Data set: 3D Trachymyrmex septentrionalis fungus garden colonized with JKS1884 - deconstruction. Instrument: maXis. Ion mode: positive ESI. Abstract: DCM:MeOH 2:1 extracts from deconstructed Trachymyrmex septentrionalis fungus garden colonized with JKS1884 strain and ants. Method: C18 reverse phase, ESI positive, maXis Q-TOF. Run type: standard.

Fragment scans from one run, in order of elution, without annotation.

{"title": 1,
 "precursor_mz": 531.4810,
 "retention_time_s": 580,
 "mzs": [139.0882, 163.0069, 170.0863, 182.0924, 284.3394, 376.9839, 531.4842],
 "intensities": [91, 127, 91, 87, 351, 107, 999]}

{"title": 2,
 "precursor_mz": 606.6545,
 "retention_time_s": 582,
 "mzs": [109.1052, 111.1141, 267.2662, 268.2720, 282.3184, 284.3271, 296.3279, 297.3353, 309.3266, 323.3282, 328.3620, 340.3831, 352.4021, 394.4430, 590.6559, 591.6369, 604.6564, 606.6531],
 "intensities": [24, 15, 71, 31, 34, 20, 64, 24, 19, 69, 25, 19, 46, 16, 28, 20, 60, 999]}

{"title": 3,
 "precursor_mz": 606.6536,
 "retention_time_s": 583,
 "mzs": [127.1078, 267.2674, 282.3082, 284.3320, 285.3421, 296.3297, 297.3364, 300.3257, 323.3284, 324.3609, 340.3837, 352.3970, 354.3597, 588.6491, 590.6540, 604.6469, 604.6742, 606.6540],
 "intensities": [17, 66, 14, 20, 19, 82, 17, 22, 75, 25, 18, 40, 17, 16, 17, 32, 39, 999]}

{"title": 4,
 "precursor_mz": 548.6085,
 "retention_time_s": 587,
 "mzs": [123.0462, 192.0258, 193.0117, 211.2067, 267.2689, 268.3040, 284.3303, 296.3320, 298.3533, 305.1344, 306.1379, 356.3911, 361.2052, 419.2768, 494.0261, 521.5885, 534.5803, 545.3673],
 "intensities": [186, 189, 195, 198, 999, 204, 483, 960, 198, 330, 261, 645, 240, 168, 180, 222, 294, 225]}

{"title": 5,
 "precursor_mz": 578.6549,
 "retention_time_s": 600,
 "mzs": [239.2375, 256.2966, 267.2647, 268.2727, 270.3092, 282.3155, 284.3322, 296.3381, 300.3232, 301.3255, 324.3535, 326.3743, 327.3765, 338.3751, 562.6175, 574.6811, 576.6424, 578.6566],
 "intensities": [34, 41, 53, 37, 71, 52, 47, 32, 279, 64, 40, 70, 48, 26, 34, 24, 115, 999]}

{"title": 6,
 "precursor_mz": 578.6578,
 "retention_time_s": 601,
 "mzs": [177.0706, 239.2401, 240.2410, 270.3119, 282.3178, 284.3178, 285.3335, 295.2997, 296.3278, 300.3269, 301.3381, 313.1478, 324.3573, 326.3823, 352.4013, 576.6132, 576.6536, 578.6566],
 "intensities": [30, 37, 27, 74, 46, 36, 30, 26, 27, 212, 58, 33, 54, 53, 28, 54, 125, 999]}

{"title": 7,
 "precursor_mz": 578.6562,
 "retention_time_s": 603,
 "mzs": [95.0874, 267.2635, 270.3188, 282.3211, 295.3023, 296.3289, 297.3262, 299.3066, 300.3255, 301.3200, 323.3537, 324.3589, 326.3727, 338.3847, 340.3905, 576.6424, 576.6715, 578.6580],
 "intensities": [28, 31, 76, 55, 51, 51, 35, 51, 272, 45, 33, 86, 92, 37, 29, 125, 107, 999]}

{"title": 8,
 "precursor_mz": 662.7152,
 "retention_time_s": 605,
 "mzs": [133.1046, 136.0632, 184.8970, 185.0336, 188.0289, 237.0018, 296.3020, 300.3270, 301.3293, 304.9635, 351.0107, 367.3681, 371.2555, 464.3340, 523.0779, 578.6437, 621.9997, 662.7143],
 "intensities": [64, 118, 73, 57, 70, 59, 57, 425, 109, 73, 75, 59, 57, 65, 56, 59, 57, 999]}

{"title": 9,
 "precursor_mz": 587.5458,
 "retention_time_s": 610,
 "mzs": [180.8750, 186.1586, 247.0163, 284.3257, 323.1560, 338.3895, 352.3917, 584.6078, 585.6009, 587.5491],
 "intensities": [369, 380, 391, 380, 331, 413, 402, 711, 391, 999]}

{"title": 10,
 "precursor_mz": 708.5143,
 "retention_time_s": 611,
 "mzs": [135.1170, 300.3179, 363.1693, 439.2014, 440.2146, 495.2640, 496.2686, 497.3064, 551.3278, 552.3336, 553.3425, 572.3649, 607.3971, 608.3932, 663.4540, 664.4499, 665.4731, 705.6237],
 "intensities": [56, 119, 71, 379, 58, 999, 449, 57, 867, 560, 71, 55, 747, 447, 602, 275, 106, 59]}

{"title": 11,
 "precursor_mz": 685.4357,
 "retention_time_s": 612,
 "mzs": [685.2973, 685.4348, 685.6514],
 "intensities": [10, 999, 5]}

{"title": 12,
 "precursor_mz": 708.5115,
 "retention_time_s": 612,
 "mzs": [383.1346, 439.2053, 440.2060, 495.2630, 496.2676, 497.2673, 551.3270, 552.3311, 553.3347, 607.3907, 608.3930, 609.3918, 663.4548, 664.4615, 665.4655],
 "intensities": [31, 166, 58, 923, 271, 57, 999, 323, 90, 755, 377, 70, 494, 207, 69]}

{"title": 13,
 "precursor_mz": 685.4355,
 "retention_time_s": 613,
 "mzs": [685.4342],
 "intensities": [999]}

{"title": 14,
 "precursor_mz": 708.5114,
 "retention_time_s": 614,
 "mzs": [439.2016, 440.2076, 495.2644, 496.2677, 497.2731, 551.3273, 552.3314, 553.3352, 607.3910, 608.3926, 609.3948, 663.4537, 664.4553, 665.4596],
 "intensities": [175, 63, 999, 271, 53, 998, 297, 71, 667, 318, 68, 404, 194, 36]}

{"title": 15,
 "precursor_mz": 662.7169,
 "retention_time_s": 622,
 "mzs": [136.0626, 231.2501, 255.2802, 284.2975, 285.2950, 300.3246, 307.2645, 319.2111, 323.3297, 324.3649, 340.3478, 439.2037, 495.2645, 496.2784, 551.3342, 579.6340, 662.7173],
 "intensities": [61, 64, 54, 53, 87, 510, 54, 57, 98, 58, 141, 91, 96, 74, 73, 53, 999]}

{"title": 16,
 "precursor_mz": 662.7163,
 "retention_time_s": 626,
 "mzs": [111.1186, 121.1006, 227.0878, 282.3202, 284.2986, 300.2693, 300.3226, 311.1587, 312.3384, 326.3424, 326.3791, 340.2912, 340.3550, 495.2608, 600.6242, 645.6969, 660.7290, 662.7157],
 "intensities": [81, 56, 66, 86, 122, 55, 444, 64, 76, 70, 87, 56, 111, 89, 71, 55, 105, 999]}

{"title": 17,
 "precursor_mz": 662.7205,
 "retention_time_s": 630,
 "mzs": [131.0072, 179.0301, 257.2574, 284.2837, 300.3221, 301.3263, 323.3341, 324.3243, 336.3184, 339.4094, 340.3610, 352.3895, 489.3749, 495.2621, 496.2846, 660.7255, 662.7165],
 "intensities": [58, 62, 59, 53, 315, 97, 265, 79, 54, 73, 164, 90, 77, 112, 75, 107, 999]}

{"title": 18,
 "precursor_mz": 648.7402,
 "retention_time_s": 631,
 "mzs": [97.0950, 217.0683, 284.3248, 310.3376, 322.3065, 328.3550, 340.3935, 341.3932, 346.1642, 356.3669, 356.3916, 368.3713, 564.6527, 587.6324, 593.6793, 631.6810, 646.7177, 648.7325],
 "intensities": [33, 22, 27, 34, 22, 78, 50, 32, 23, 26, 24, 22, 24, 26, 26, 25, 166, 999]}

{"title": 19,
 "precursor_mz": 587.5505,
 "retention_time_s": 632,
 "mzs": [95.0835, 128.9994, 195.0034, 270.0811, 282.3138, 284.3318, 338.3758, 340.3937, 554.5024, 584.6073, 585.5638, 587.5443],
 "intensities": [132, 129, 139, 165, 136, 157, 181, 339, 136, 197, 132, 999]}

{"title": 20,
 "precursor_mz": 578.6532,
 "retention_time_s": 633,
 "mzs": [239.2312, 267.2754, 268.2954, 270.3168, 282.2805, 282.3141, 284.3281, 296.3339, 300.3257, 301.3324, 324.3571, 326.3714, 352.3885, 492.5591, 562.6056, 563.6359, 576.6426, 578.6548],
 "intensities": [41, 43, 35, 70, 30, 50, 30, 58, 302, 73, 77, 40, 43, 32, 36, 27, 135, 999]}

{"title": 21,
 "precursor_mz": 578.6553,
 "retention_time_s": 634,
 "mzs": [239.2360, 267.2665, 270.3174, 282.2768, 282.3141, 284.3323, 295.2994, 296.3290, 300.3256, 301.3230, 324.3626, 326.3777, 327.3764, 352.3924, 354.3751, 356.3801, 576.6407, 578.6554],
 "intensities": [95, 42, 42, 37, 53, 60, 42, 37, 391, 48, 85, 59, 29, 34, 48, 30, 161, 999]}

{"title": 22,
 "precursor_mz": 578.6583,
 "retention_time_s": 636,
 "mzs": [240.2461, 268.2693, 268.3029, 270.3168, 282.3111, 285.0698, 295.3004, 296.3322, 300.3237, 301.3318, 323.3359, 324.3574, 326.3796, 352.3949, 575.4133, 576.5908, 576.6389, 578.6563],
 "intensities": [32, 27, 60, 67, 56, 26, 35, 65, 319, 24, 28, 38, 58, 45, 36, 31, 137, 999]}

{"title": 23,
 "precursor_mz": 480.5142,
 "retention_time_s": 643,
 "mzs": [149.0245, 159.1163, 212.2461, 242.2783, 282.3208, 283.3134, 286.3049, 296.3307, 300.3235, 310.3397, 313.1523, 328.3565, 338.3738, 356.3274, 356.3864, 357.3942, 358.3899],
 "intensities": [67, 48, 47, 48, 198, 148, 53, 92, 160, 61, 50, 77, 68, 70, 999, 345, 51]}

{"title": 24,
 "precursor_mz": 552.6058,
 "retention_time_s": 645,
 "mzs": [114.1003, 267.2696, 268.2691, 272.2990, 282.3120, 286.3092, 296.3305, 297.3356, 299.3454, 300.3249, 324.3643, 338.3766, 356.3881, 357.3883, 358.3906, 534.5934, 550.6241, 552.6034],
 "intensities": [34, 80, 147, 52, 45, 40, 469, 149, 35, 129, 95, 226, 999, 271, 54, 69, 997, 590]}

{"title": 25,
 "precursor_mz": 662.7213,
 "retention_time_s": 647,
 "mzs": [101.0559, 226.0994, 282.3074, 284.2889, 285.2994, 300.2878, 300.3274, 301.3235, 302.3300, 310.3514, 323.3318, 396.4305, 496.2617, 551.3339, 660.6873, 660.7486, 662.7245],
 "intensities": [46, 46, 47, 104, 59, 62, 460, 120, 68, 53, 55, 53, 57, 53, 77, 104, 999]}

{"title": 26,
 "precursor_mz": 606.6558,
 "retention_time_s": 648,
 "mzs": [267.2688, 282.3125, 284.3310, 295.2975, 296.3285, 323.3252, 324.3320, 325.3366, 328.3524, 340.3888, 352.3857, 353.3974, 356.3942, 370.3647, 590.6376, 604.6322, 604.6699, 606.6543],
 "intensities": [53, 19, 31, 19, 63, 119, 22, 18, 20, 23, 25, 15, 14, 24, 21, 18, 41, 999]}

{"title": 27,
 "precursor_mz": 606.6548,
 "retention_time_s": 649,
 "mzs": [95.0897, 267.2661, 268.2645, 282.3188, 296.3362, 298.3045, 300.3284, 323.3347, 324.3318, 328.3551, 340.3933, 352.3878, 353.3513, 353.3841, 370.3748, 520.5714, 604.6448, 606.6558],
 "intensities": [21, 92, 29, 45, 71, 18, 25, 75, 44, 36, 35, 35, 18, 17, 19, 19, 54, 999]}

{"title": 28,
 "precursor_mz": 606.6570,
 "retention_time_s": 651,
 "mzs": [267.2699, 268.2668, 282.2783, 282.3031, 284.2880, 284.3304, 296.3409, 298.3072, 323.3332, 326.3873, 328.3461, 329.3694, 340.3975, 352.3640, 352.3954, 590.6620, 604.6540, 606.6543],
 "intensities": [145, 38, 22, 21, 30, 29, 54, 26, 77, 20, 25, 25, 71, 31, 52, 39, 73, 999]}

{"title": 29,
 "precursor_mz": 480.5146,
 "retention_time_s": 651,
 "mzs": [256.3029, 282.3115, 283.3144, 310.3335, 328.3507, 338.3703, 340.3973, 356.3871, 357.3928],
 "intensities": [41, 103, 35, 31, 31, 62, 52, 999, 279]}

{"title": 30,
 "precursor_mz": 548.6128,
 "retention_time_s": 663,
 "mzs": [95.0911, 165.0510, 177.1263, 214.2501, 239.2312, 242.2779, 267.2642, 268.2693, 284.3294, 285.3292, 296.3331, 298.3053, 300.3181, 304.9815, 319.1712, 338.3724, 356.3866, 548.6132],
 "intensities": [116, 102, 93, 105, 138, 102, 665, 104, 145, 92, 506, 107, 168, 102, 99, 121, 999, 588]}
